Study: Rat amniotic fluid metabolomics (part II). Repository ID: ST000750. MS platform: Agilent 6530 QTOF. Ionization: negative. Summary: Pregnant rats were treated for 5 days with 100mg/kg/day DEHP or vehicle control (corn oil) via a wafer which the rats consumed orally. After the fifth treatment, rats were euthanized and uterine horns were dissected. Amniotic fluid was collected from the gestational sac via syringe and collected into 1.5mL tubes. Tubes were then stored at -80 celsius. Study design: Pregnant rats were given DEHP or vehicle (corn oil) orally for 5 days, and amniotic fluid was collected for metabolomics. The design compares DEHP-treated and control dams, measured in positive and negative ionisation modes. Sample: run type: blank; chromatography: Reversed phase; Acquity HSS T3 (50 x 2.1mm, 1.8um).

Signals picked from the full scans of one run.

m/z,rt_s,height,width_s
568.268,1327,4.9e3,3
592.268,1327,2.5e3,3
340.256,1327,2.4e3,8
439.342,1328,7.8e3,5
271.218,1328,1.7e3,4
480.315,1328,6.3e3,2
333.220,1328,2.6e3,6
471.347,1328,1.7e3,2
688.263,1328,1.6e3,3
670.289,1329,6.4e3,4
614.341,1329,5.2e3,5
947.613,1329,2.5e3,3
615.352,1329,1.7e3,4
339.254,1329,1.0e4,7
794.592,1329,5.5e3,4
527.304,1329,2.4e3,5
806.262,1329,1.7e3,6
600.288,1329,1.6e3,3
437.327,1330,7.5e3,7
213.184,1330,3.3e3,4
337.233,1330,2.2e3,4
521.345,1330,1.6e3,7
367.246,1330,9.6e3,6
375.254,1330,4.1e3,4
257.212,1330,3.7e3,3
213.187,1330,2.8e3,5
595.386,1330,1.9e3,4
345.243,1330,1.6e3,4
185.118,1331,4.4e3,3
383.278,1331,4.0e3,2
347.258,1331,3.7e3,6
309.174,1331,2.0e3,4
662.276,1331,1.6e3,4
622.292,1331,1.5e3,5
580.315,1331,6.4e3,4
98.939,1331,3.4e3,7
658.333,1331,3.2e3,3
327.253,1331,2.9e3,5
163.897,1331,2.8e3,5
115.921,1331,1.8e3,7
413.259,1331,1.5e3,5
304.912,1331,1.5e3,4
380.265,1331,1.5e3,3
479.335,1332,6.3e3,10
502.294,1332,5.7e3,4
512.272,1332,2.4e3,6
457.331,1332,1.7e3,3
435.312,1332,6.9e3,5
381.260,1332,6.5e3,5
351.253,1332,6.4e3,7
128.950,1332,5.0e3,5
134.893,1332,4.8e3,4
369.244,1332,3.9e3,6
242.943,1332,3.1e3,5
503.325,1332,2.7e3,4
136.893,1332,2.5e3,5
119.908,1332,2.2e3,5
164.926,1332,2.1e3,4
114.934,1332,1.5e3,6
363.253,1333,1.1e4,3
481.351,1333,1.0e4,6
461.327,1333,9.3e3,5
117.929,1333,4.3e3,5
321.243,1333,3.1e3,3
455.335,1333,2.5e3,6
485.332,1333,2.0e3,5
607.458,1333,1.7e3,3
676.303,1333,5.2e3,7
598.291,1333,5.1e3,2
738.276,1333,3.9e3,2
958.673,1333,2.2e3,2
858.585,1333,2.2e3,2
604.316,1333,1.9e3,2
956.658,1333,1.6e3,3
744.293,1333,1.6e3,6
974.668,1333,1.5e3,2
670.289,1334,7.5e3,3
860.603,1334,5.5e3,3
441.351,1334,2.2e3,5
628.281,1334,2.2e3,9
467.196,1335,2.6e3,3
655.351,1335,1.5e3,5
271.227,1336,9.9e3,4
299.206,1336,4.9e3,3
947.611,1336,9.1e3,4
400.214,1336,3.9e3,5
520.266,1337,2.0e3,4
343.190,1337,1.5e3,3
627.280,1337,7.0e3,8
505.353,1337,5.6e3,8
295.228,1337,5.5e3,3
973.628,1338,2.5e3,3
688.262,1338,1.6e3,4
421.299,1338,1.5e3,3
580.317,1338,8.9e3,4
371.280,1338,7.6e3,3
670.289,1338,6.5e3,5
342.264,1338,4.7e3,4
658.334,1338,4.6e3,3
997.626,1338,3.3e3,3
319.190,1338,2.8e3,3
380.129,1338,2.4e3,4
662.275,1338,2.3e3,4
597.488,1338,2.2e3,3
583.472,1338,2.0e3,5
610.316,1338,1.7e3,5
433.294,1338,1.5e3,4
746.532,1338,1.4e3,3
389.270,1339,9.5e3,10
676.300,1339,6.4e3,4
738.277,1339,3.2e3,4
976.680,1339,2.5e3,4
958.672,1339,2.3e3,5
806.502,1339,2.0e3,4
407.281,1339,5.5e3,4
598.290,1339,3.5e3,4
670.386,1339,2.8e3,3
960.686,1339,2.4e3,5
425.319,1339,1.8e3,3
413.260,1339,1.8e3,4
637.398,1339,1.6e3,2
884.601,1339,1.5e3,5
564.331,1340,5.1e3,5
609.469,1340,2.9e3,4
242.943,1340,2.4e3,4
549.374,1340,2.2e3,7
523.362,1340,2.1e3,7
459.312,1340,2.0e3,5
477.316,1340,1.7e3,8
858.586,1340,1.6e3,3
744.293,1340,1.5e3,4
325.271,1340,1.5e3,5
381.261,1340,9.0e3,5
174.956,1340,7.9e3,5
319.263,1340,6.4e3,2
134.893,1340,4.3e3,4
241.217,1340,4.3e3,4
551.389,1340,3.9e3,8
239.201,1340,3.4e3,4
604.316,1340,2.2e3,3
119.909,1340,1.4e3,8
367.248,1341,8.7e3,3
457.353,1341,7.5e3,3
321.244,1341,4.1e3,3
550.357,1341,3.0e3,3
536.402,1341,2.9e3,9
485.339,1341,2.9e3,3
390.274,1341,2.7e3,10
584.354,1341,2.3e3,3
492.369,1341,2.2e3,4
455.368,1341,4.6e3,4
986.703,1341,3.8e3,4
431.315,1341,2.9e3,3
508.371,1341,2.9e3,15
163.897,1341,1.8e3,5
496.310,1341,1.7e3,3
886.612,1341,1.7e3,5
433.302,1341,1.5e3,5
686.278,1341,1.4e3,7
409.297,1342,7.8e3,7
467.361,1342,3.3e3,3
984.689,1342,3.1e3,7
764.293,1342,3.1e3,6
697.306,1342,3.0e3,5
511.392,1342,1.9e3,5
910.619,1342,1.9e3,6
525.374,1342,1.8e3,7
115.956,1342,1.6e3,8
469.328,1342,1.6e3,3
862.618,1342,1.5e3,3
437.327,1342,6.6e3,8
832.517,1342,2.4e3,7
423.308,1342,1.7e3,11
506.331,1343,7.5e3,4
527.392,1343,4.3e3,6
528.310,1343,4.3e3,3
377.445,1343,1.7e3,17
421.203,1343,9.4e3,3
353.269,1343,6.0e3,6
436.315,1343,1.6e3,7
638.278,1344,9.9e3,6
696.305,1344,8.4e3,5
546.282,1344,6.2e3,3
351.254,1344,4.0e3,3
578.222,1344,2.3e3,3
636.335,1344,2.2e3,4
426.330,1344,1.4e3,4
702.322,1344,3.9e3,7
453.338,1344,2.7e3,6
415.281,1344,2.1e3,6
312.250,1344,2.1e3,2
714.278,1344,1.8e3,6
447.312,1345,6.8e3,5
624.307,1345,3.6e3,7
626.293,1345,2.8e3,6
818.585,1345,2.2e3,2
448.310,1345,1.8e3,7
493.354,1345,1.7e3,4
333.222,1345,1.5e3,4
832.280,1345,1.4e3,5
